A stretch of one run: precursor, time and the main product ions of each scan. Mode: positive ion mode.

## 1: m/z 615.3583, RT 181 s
- intense [above 20% of base peak]: 277.1039	133.0843	89.0544	232.1303	144.0765	188.1045	283.1783	613.3402	612.8444	254.1427	305.1383	83.0439	189.1297	337.1137	151.0752	177.1128	612.3256	182.0506	210.1169	613.2454	166.0876	417.1458

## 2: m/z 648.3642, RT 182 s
- intense [above 20% of base peak]: 648.3592	337.1046	133.0829
- moderate [5-20%]: 177.1117	89.0563	645.8790	164.1074	645.3484	221.1400	254.1484	646.4011	199.1232	338.1098	124.0802
- faint [below 5%]: 265.1615	451.1646	243.1523	102.0651	353.2183	188.1055	155.0936	88.0458

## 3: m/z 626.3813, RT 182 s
- intense [above 20% of base peak]: 623.0322	624.0354
- moderate [5-20%]: 133.0834	622.0253	89.0554	541.0019
- faint [below 5%]: 221.1390	624.3472	243.1499	177.1107	117.0664	199.1230	623.3448	155.1003	624.3818	615.3591	393.9761	623.8918	478.0054	175.0916	456.9926	560.0156

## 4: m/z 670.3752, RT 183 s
- intense [above 20% of base peak]: 670.3732
- moderate [5-20%]: 667.8928	133.0858	668.3837	177.1118	199.1233	660.3726	659.3922	89.0551	667.3631
- faint [below 5%]: 221.1358	261.1437	166.0867	188.1112	325.2137	81.0273	265.1576	659.8782	657.3193	365.1375	87.0396	144.0725

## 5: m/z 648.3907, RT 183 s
- intense [above 20% of base peak]: 337.1050	133.0824	89.0554
- moderate [5-20%]: 221.1378	265.1614	337.1667	102.0640	338.1129	177.1078	645.8906	305.1318	83.0466	155.0940	124.0815	646.2855	273.1774	441.2717	366.1559	144.0661	295.1749	127.0371	243.1492

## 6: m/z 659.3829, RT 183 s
- intense [above 20% of base peak]: 181.0456	343.1043	133.0821	177.1094	89.0574
- moderate [5-20%]: 199.0613	182.0491	333.2043	107.0454	345.1105	425.2654	221.1179	655.6619	237.1526	434.2427	335.1800	352.2067	655.8528	451.0468	341.2086	363.1059	247.1767

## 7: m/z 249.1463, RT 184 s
- intense [above 20% of base peak]: 249.1479
- moderate [5-20%]: 129.0510	239.1096	241.1169
- faint [below 5%]: 215.0182	130.0584	236.0662	95.0811	233.1158	219.0542	197.0467	217.1342	147.0752	237.8817	242.0997	231.0714	245.0775	123.0429	191.1096	231.8689	160.9960	176.0730

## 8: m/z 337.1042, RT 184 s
- intense [above 20% of base peak]: 337.1049
- moderate [5-20%]: 335.1817
- faint [below 5%]: 335.1443	317.1976	259.0868	227.1409	321.2151	295.0473	185.1040	237.9820	319.1079	156.0530	202.1614	235.0627	276.0294	287.1015	161.0994	167.1041	195.0076	235.1112	111.0355	160.9908

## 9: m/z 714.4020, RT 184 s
- intense [above 20% of base peak]: 714.3988
- moderate [5-20%]: 711.9087	133.0843	177.1115	221.1370	712.4120	571.3492	89.0552	141.0648	337.2025	339.2193	353.2014	371.1020
- faint [below 5%]: 441.2875	239.1443	124.0785	455.2926	113.0568	143.0724	615.1849	579.3528	686.2882

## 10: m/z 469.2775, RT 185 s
- intense [above 20% of base peak]: 467.2650	89.0560	144.0761	133.0846	102.0684	261.1126	177.1108
- moderate [5-20%]: 166.0864	233.0807	155.1012	251.0865	221.1387	466.3166	261.1388	285.0658	466.2448	448.2366	183.1018	188.0974	120.0751	467.1635	421.1334

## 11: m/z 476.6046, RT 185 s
- intense [above 20% of base peak]: 89.0548	133.0829	177.1101	124.0772	199.1234	102.0631	155.0961
- moderate [5-20%]: 80.0506	233.0730	166.0887	146.0932	144.0749	137.0621	168.1052	243.1577	265.1424	131.0641	251.1174	164.1012	175.0873	87.0416	474.2281

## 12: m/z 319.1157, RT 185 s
- intense [above 20% of base peak]: 319.1155
- moderate [5-20%]: 123.0757	317.1731	302.1568	137.0583	317.1374	150.0583	123.0344	183.0981	188.0640	222.0993	176.0790	132.1057	187.1068	287.0995	303.2231	309.1488	181.0380	189.0563	250.1160	215.0934	279.1430

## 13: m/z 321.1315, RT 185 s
- intense [above 20% of base peak]: 321.1316
- moderate [5-20%]: 319.1140	319.1516
- faint [below 5%]: 123.0766	183.0954	240.9845	301.0956	212.0948	257.9809	305.1761	297.8620	299.1170	191.1431	133.0875	205.0990	231.1053	105.0280	178.0699	224.0855	243.0948	273.1134	215.0051

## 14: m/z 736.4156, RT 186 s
- intense [above 20% of base peak]: 736.4176	133.0818
- moderate [5-20%]: 733.9291	283.1668	229.1378	177.1040	349.1674	547.3391	149.0947	531.8322	161.0971	307.1112	609.3696	221.1339	531.6058	697.1689	119.0836	81.0287	734.4447	107.0821	337.1957	145.0998

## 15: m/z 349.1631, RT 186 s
- intense [above 20% of base peak]: 349.1638
- moderate [5-20%]: 347.1873	347.1433
- faint [below 5%]: 193.1215	211.1380	107.0815	183.1015	179.1076	263.1020	171.1068	265.0982	269.2243	329.2058	197.0673	345.2392	105.0285	288.1314	209.0845	255.0827	160.9834	181.0828	207.1043

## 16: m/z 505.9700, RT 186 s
- intense [above 20% of base peak]: 133.0835	89.0555	177.1117	102.0634	155.0992	124.0787	87.0383	199.1246	168.1055
- moderate [5-20%]: 221.1365	166.0909	80.0478	188.1030	210.1158	243.1518	164.1048	144.0750	337.0950	206.7749	335.1730	222.1433	178.1175

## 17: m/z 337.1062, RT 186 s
- intense [above 20% of base peak]: 337.1048
- moderate [5-20%]: 335.1856
- faint [below 5%]: 156.1059	265.0943	304.2019	195.0873	155.0808	202.1061	181.1197	208.0991	335.2334	157.0491	219.0538	285.1185	335.2875	126.1019	139.0608	169.0994	240.0931	83.0377	145.1012	192.1660

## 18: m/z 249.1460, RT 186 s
- intense [above 20% of base peak]: 249.1460
- moderate [5-20%]: 133.0960	167.1040	207.1385	211.0623	213.0601	187.0352	197.0073	125.0619
- faint [below 5%]: 171.0488	215.0250	74.9710	139.0013	230.1054

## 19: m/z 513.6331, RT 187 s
- intense [above 20% of base peak]: 89.0554	133.0829	221.1383	166.0867	177.1127	144.0733	511.6093	210.1180	511.2776	511.3155	188.1024	233.0776	511.9402	102.0630	124.0795	365.0306	355.1476
- moderate [5-20%]: 302.9897	175.0949	320.6670	205.0813	199.1328

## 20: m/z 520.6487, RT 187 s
- intense [above 20% of base peak]: 133.0826	89.0555	177.1104	155.0974	124.0794	199.1263	146.0922	102.0653
- moderate [5-20%]: 80.0504	166.0913	164.1030	221.1377	87.0387	90.0574	134.0818	210.1179	131.0656	188.1049	276.1546	293.1245	233.0756	111.0606

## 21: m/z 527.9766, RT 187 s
- intense [above 20% of base peak]: 133.0838	89.0542	210.1216	155.0977	525.2916	124.0786	177.1096	80.0510	168.1065	243.1516	526.2891	265.1683	144.0751	188.1038	221.1353	146.0898	102.0638	525.9523	166.0898	165.0831	232.1286	494.2091

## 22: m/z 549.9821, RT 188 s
- intense [above 20% of base peak]: 337.1059	133.0831
- moderate [5-20%]: 89.0555	177.1108	155.0962	338.1083	233.0765	166.0892	144.0723	221.1369	547.2946	547.2723
- faint [below 5%]: 365.1410	87.0381	210.1152	111.0684	124.0786	102.0620	234.0803	280.1545	493.2736	146.0907

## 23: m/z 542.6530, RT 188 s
- intense [above 20% of base peak]: 337.1039	177.1108	540.9590	210.1174	133.0833	188.1033	144.0774	166.0859	243.1498	155.0993	89.0557	335.1813
- moderate [5-20%]: 124.0780	146.0891	539.2932	335.1463	507.2991	212.1326	540.2834	232.1233	333.1743	373.0131

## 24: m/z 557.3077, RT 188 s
- intense [above 20% of base peak]: 557.3045	89.0556	133.0810	177.1103	166.0896	555.3052	188.1024	221.1439	144.0761	199.1241	210.1120	555.6379	80.0501
- moderate [5-20%]: 254.1447	337.1000	233.0740	146.0992	415.1972	178.1132	134.0854	265.1753	124.0750

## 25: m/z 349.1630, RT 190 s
- intense [above 20% of base peak]: 349.1631
- faint [below 5%]: 347.1148	347.1835	213.1127	327.1014	283.0270	209.1213	211.0413	237.1322	298.1615	125.0920	260.0962	287.0544	301.0850	162.0081	215.0224	217.0437	233.0784	249.1451	176.1240	307.1863	173.0561

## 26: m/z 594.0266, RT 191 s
- intense [above 20% of base peak]: 133.0841	89.0544	177.1087	124.0778	155.0959	199.1262	102.0646	221.1394
- moderate [5-20%]: 243.1477	168.1045	166.0878	191.0700	144.0748	591.3198	167.0682	159.0972	80.0472	591.9907	381.2189	265.8046	137.0855	233.0790

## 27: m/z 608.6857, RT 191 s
- intense [above 20% of base peak]: 155.0968	89.0567	133.0835	177.1106	199.1212	102.0642	221.1374	146.0927	163.0614
- moderate [5-20%]: 144.0735	134.0891	247.0795	168.1057	373.1700	243.1470	391.1928	459.2745	103.0363	605.2946	188.1094	145.0462	166.0872

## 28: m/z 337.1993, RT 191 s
- intense [above 20% of base peak]: 337.1986
- moderate [5-20%]: 335.1857	335.1436
- faint [below 5%]: 89.0549	335.2354	201.0898	237.1080	320.1854	95.0446	295.1443	295.2033	322.1668	265.1980	289.1409	199.0467	283.1383	295.0530	267.0568	321.1953	182.1257	289.1921	183.0617

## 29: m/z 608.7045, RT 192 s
- intense [above 20% of base peak]: 177.1100	155.0994	133.0824	89.0539	102.0612	221.1411	146.0923	124.0770	145.0482	265.1619	605.3277	307.1519	394.2340	143.0690	309.1729	139.0721	337.1044	163.0614	243.1537	267.1626	573.9410	594.9837

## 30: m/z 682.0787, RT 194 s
- intense [above 20% of base peak]: 365.1380	337.1034	199.1223	366.1382	177.1119	133.0830	351.2142	335.1803
- moderate [5-20%]: 80.0534	643.3240	146.0936	367.2103	102.0623	173.0979	477.2465	418.2743	141.0913	95.0436	166.0883	416.7489	277.8411	327.1909

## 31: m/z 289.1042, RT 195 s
- intense [above 20% of base peak]: 289.1055
- moderate [5-20%]: 248.0983	150.0940	193.0802	280.1334	213.0733	186.0923	287.0796	173.0267	155.0720	179.0632	255.0919	96.9896	167.0009	213.1274	143.1075	267.0910	192.1491	228.1532	237.1132	248.2267
- faint [below 5%]: 172.9994

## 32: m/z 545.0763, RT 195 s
- intense [above 20% of base peak]: 337.1046	133.0835	155.0969	177.1113	102.0647	89.0566
- moderate [5-20%]: 335.1831	338.1087	124.0793	199.1248	221.1418	168.1055	146.0949	336.1924	233.0757	80.0501	175.0839	543.3141	181.0882
- faint [below 5%]: 133.0619	188.1036	144.0745

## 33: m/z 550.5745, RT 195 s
- intense [above 20% of base peak]: 337.1049	133.0843	89.0548	338.1082	233.0777
- moderate [5-20%]: 144.0734	254.1424	547.2725	177.1098	258.1368	102.0634	155.0974	146.0892	307.1543	166.0882	232.1278	124.0778	548.2748	395.2010	276.1544	547.3246	344.1232

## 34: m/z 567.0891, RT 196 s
- intense [above 20% of base peak]: 133.0843	89.0550	124.0777	177.1113	146.0940	565.3701	155.0993	102.0628	80.0491	565.3067	221.1361	168.1056
- moderate [5-20%]: 337.1104	199.1240	87.0377	117.0882	144.0726	166.0926	188.1002	564.3335	142.0871	90.0613

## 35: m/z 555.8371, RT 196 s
- intense [above 20% of base peak]: 89.0545	124.0781	155.0977	133.0840	177.1135	102.0644	553.3314	80.0510	166.0890	146.0922	553.2832	199.1259	287.1747	554.2957
- moderate [5-20%]: 232.1324	144.0758	117.0881	246.1562	464.0976	221.0788	265.1447	127.0775

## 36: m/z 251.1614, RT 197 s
- intense [above 20% of base peak]: 251.1618
- moderate [5-20%]: 178.0633	233.1493	232.0758
- faint [below 5%]: 93.0674	219.1349	105.0280	179.1056	249.1480	131.0753	155.1025	217.0568	204.0782	235.1371	171.1124	173.0995

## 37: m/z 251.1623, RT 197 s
- intense [above 20% of base peak]: 251.1605
- faint [below 5%]: 233.1526	94.0656	218.0792	86.0596	235.1575	191.1023	136.0833	179.0619	127.0755	105.0335	175.1185	192.1128	208.9407	235.1981	147.0786	191.0717	123.0382	217.1732	140.9936	233.1914	159.0322

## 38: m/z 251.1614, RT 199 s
- intense [above 20% of base peak]: 251.1622
- moderate [5-20%]: 129.0363	186.1232	214.1198	209.0836	206.0511	84.0076	191.0720	238.1039	105.0295	207.0292	127.0753	217.1924	234.1452	159.1180	180.1369	214.0662	205.1220	175.1008	195.0506	205.1551	222.2030

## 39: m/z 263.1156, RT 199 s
- intense [above 20% of base peak]: 261.1102	263.1152
- faint [below 5%]: 203.1021	139.0344	241.0900	156.9913	192.0791	252.0619	138.9864	246.1068	136.0806	147.1127	247.1324	253.1141	256.1143

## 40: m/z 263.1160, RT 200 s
- intense [above 20% of base peak]: 261.1098	263.1176
- faint [below 5%]: 139.0314	241.0904	233.1291	233.1590	161.0138	252.0142	200.0975	252.1211	114.0869	135.1144	254.1303	125.0917	187.1427	192.0860	188.0264	109.0966	184.0549	231.1332	245.0700	203.1043

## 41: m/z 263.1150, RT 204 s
- intense [above 20% of base peak]: 261.1096	263.1154
- faint [below 5%]: 105.0278

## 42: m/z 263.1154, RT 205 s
- intense [above 20% of base peak]: 261.1103	263.1152

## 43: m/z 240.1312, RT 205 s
- intense [above 20% of base peak]: 163.0740	105.0300
- moderate [5-20%]: 117.0879	164.0775
- faint [below 5%]: 123.0410	106.0329	99.0772

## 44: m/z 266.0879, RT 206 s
- intense [above 20% of base peak]: 253.0162	163.0757	105.0310	200.9837	252.0170	212.9865
- moderate [5-20%]: 235.0013	254.0190	164.0780	266.0893	241.0125	209.0181	196.9624	251.0117	194.0222	193.9592	201.9835	246.1369	151.1162	230.9912	213.9820	179.1039

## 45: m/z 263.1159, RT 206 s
- intense [above 20% of base peak]: 261.1104	263.1143
- faint [below 5%]: 105.0290	253.0136

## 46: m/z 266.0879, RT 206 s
- intense [above 20% of base peak]: 105.0304	253.0167	163.0727	254.0171	207.0276
- moderate [5-20%]: 106.0350	212.9834	155.1050	164.0799	234.0996	184.0504	204.9674	235.0061	256.1220	205.1261	230.9898	264.1138	163.1023	177.1237	205.0697	210.9936	196.9805

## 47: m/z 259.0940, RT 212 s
- intense [above 20% of base peak]: 259.0943

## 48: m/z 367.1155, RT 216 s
- intense [above 20% of base peak]: 367.1156	365.1356
- moderate [5-20%]: 365.1823	365.2296
- faint [below 5%]: 137.0965	324.3244	123.0748	322.2947	195.1247	325.3278	307.1862	349.2339	249.1154	346.9275	221.1610	351.2083	100.0477	148.1227	259.1721	319.1586	125.0931	146.0249

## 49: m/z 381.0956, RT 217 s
- intense [above 20% of base peak]: 381.0954	233.0795
- moderate [5-20%]: 379.2098
- faint [below 5%]: 234.0786	363.2581	149.0567	374.1418	149.1313	230.0725	344.2581	351.1723	147.1114	221.1192	297.1399	87.0402	89.0573	256.1078	163.1087	191.1459	343.2406	361.2737	379.1766

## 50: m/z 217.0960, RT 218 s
- intense [above 20% of base peak]: 217.0959
- faint [below 5%]: 161.0317	145.0134	215.1222	124.0229	149.0074	119.0738	152.1482	199.0166	177.0856	209.0777	136.9273	174.9511	198.1597	215.0210	109.0966	171.0976	195.0384

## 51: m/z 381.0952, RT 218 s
- intense [above 20% of base peak]: 381.0903	233.0806
- moderate [5-20%]: 379.2127	149.0583	328.7426	267.0546	141.0877	143.0938	165.1247	282.1829	346.1847	307.1604	336.8718	379.2429	210.0758	117.0677	181.1281	229.1293	261.1448	360.7052	111.1108	205.1607

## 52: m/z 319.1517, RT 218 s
- intense [above 20% of base peak]: 319.1500
- moderate [5-20%]: 202.9659	177.0025	313.0578
- faint [below 5%]: 106.9752	232.0329	312.1209	151.1074	191.1780	246.1304	213.0156	248.1100	297.0611	272.0490	173.0486	253.0089	151.0581	281.1813	303.1930	149.0538	293.0430	299.2164

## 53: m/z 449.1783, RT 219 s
- intense [above 20% of base peak]: 449.1773
- moderate [5-20%]: 149.0585	193.0864	447.2315	149.0196	229.0650	333.0948	447.2753
- faint [below 5%]: 150.0652	351.2152	89.0545	333.2039	105.0295	133.0993	327.1250	287.1665	230.0739	431.2436	305.0911	237.0734	221.0782	214.9954

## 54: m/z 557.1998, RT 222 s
- intense [above 20% of base peak]: 557.2018
- moderate [5-20%]: 233.0776	321.2006	555.2713	555.3082	554.3369	182.1241	349.1646	415.1081	268.0623	501.3217	125.0887	157.0815	553.7993	349.1980
- faint [below 5%]: 166.0843	373.1901	513.6782	201.0567	321.1610	394.1701	498.1875

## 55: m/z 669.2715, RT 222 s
- intense [above 20% of base peak]: 669.2724	353.0987	609.2499
- moderate [5-20%]: 337.1071	549.2303	227.1413	667.3143	610.2530	354.1037	353.1961	353.2341	263.0963
- faint [below 5%]: 666.3453	369.1690	359.1906	323.1726	183.0974	343.1569	407.1774	550.2333	245.1437	335.7182

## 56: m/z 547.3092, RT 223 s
- intense [above 20% of base peak]: 337.1047	545.3461
- moderate [5-20%]: 530.2976	245.1385	511.2964	387.2399	416.2225	545.3008	387.2093	338.1086	544.2371	339.1120	529.2908	401.2131	353.0933	261.1088	545.2617	213.1048	335.2272	342.1942	233.0983	355.2117

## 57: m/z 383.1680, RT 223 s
- intense [above 20% of base peak]: 383.1681	381.1231	155.1032	338.3409
- moderate [5-20%]: 245.0685	149.0592	323.1324	277.1439	139.1135	79.0481	337.2221	254.1236	351.2119	381.2332	219.0956	381.0980	381.1949	109.0979	217.1127	125.0923	149.0919	220.1463

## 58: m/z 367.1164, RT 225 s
- intense [above 20% of base peak]: 367.1150	365.1379
- faint [below 5%]: 233.0803	324.3281	322.3098	365.2186	275.1366	165.0976	249.1087	203.1055	135.1113	331.2144	345.1545	99.0837	183.1006	133.0959	185.0273	249.0562	240.0115	283.2240	311.1159	167.0646

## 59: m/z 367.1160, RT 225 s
- intense [above 20% of base peak]: 367.1159	365.1378
- moderate [5-20%]: 233.0789	365.2308	324.3252
- faint [below 5%]: 160.0876	243.1116	265.1466	351.1869	243.1331	135.1149	317.6695	333.9954	284.1173	317.2144	324.1047	99.0357	169.0833	201.1097	234.0834	260.1574	325.3343

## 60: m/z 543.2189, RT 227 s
- intense [above 20% of base peak]: 543.2213	541.2243	337.1010
- moderate [5-20%]: 541.2824	541.3160	507.3593	540.3505	335.0933	299.2042	385.2175	429.2530	426.7262	481.1689	391.2237	184.0612	266.1469	163.1128	469.0526	506.3508	199.1155	347.1855	473.3066

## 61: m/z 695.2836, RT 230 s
- intense [above 20% of base peak]: 695.2911
- moderate [5-20%]: 575.2461	253.1664	367.2118	635.2716	383.1112	515.2284	636.2648	367.1452	693.4432	337.1089	351.2182	363.2150	385.1241	371.1812	365.1408	381.2336
- faint [below 5%]: 395.1664	395.1303	263.1612	149.0542	255.1714

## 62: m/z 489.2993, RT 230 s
- intense [above 20% of base peak]: 489.3051
- moderate [5-20%]: 277.1746	487.2274	105.0311	187.0387	263.1250	487.2679	264.1033	344.1993	297.1360	429.0571
- faint [below 5%]: 127.0258	163.1135	175.1151	122.1077	277.0757	432.2768	81.0617	106.0678	487.3393	117.0555	221.0766

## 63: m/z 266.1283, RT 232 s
- intense [above 20% of base peak]: 182.0338	210.0655	163.0056	191.0379	237.0628	153.9975	238.0987	140.0022
- moderate [5-20%]: 201.0423	164.0022	220.0691	219.0531	168.0367	239.0938	235.0118	208.9939	95.0474	248.0533	190.9847	95.0822	117.0155	182.0734

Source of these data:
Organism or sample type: Homo sapiens
MS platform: maXis
Material: skin
Clinical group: healthy
Study: DrugMetabolism
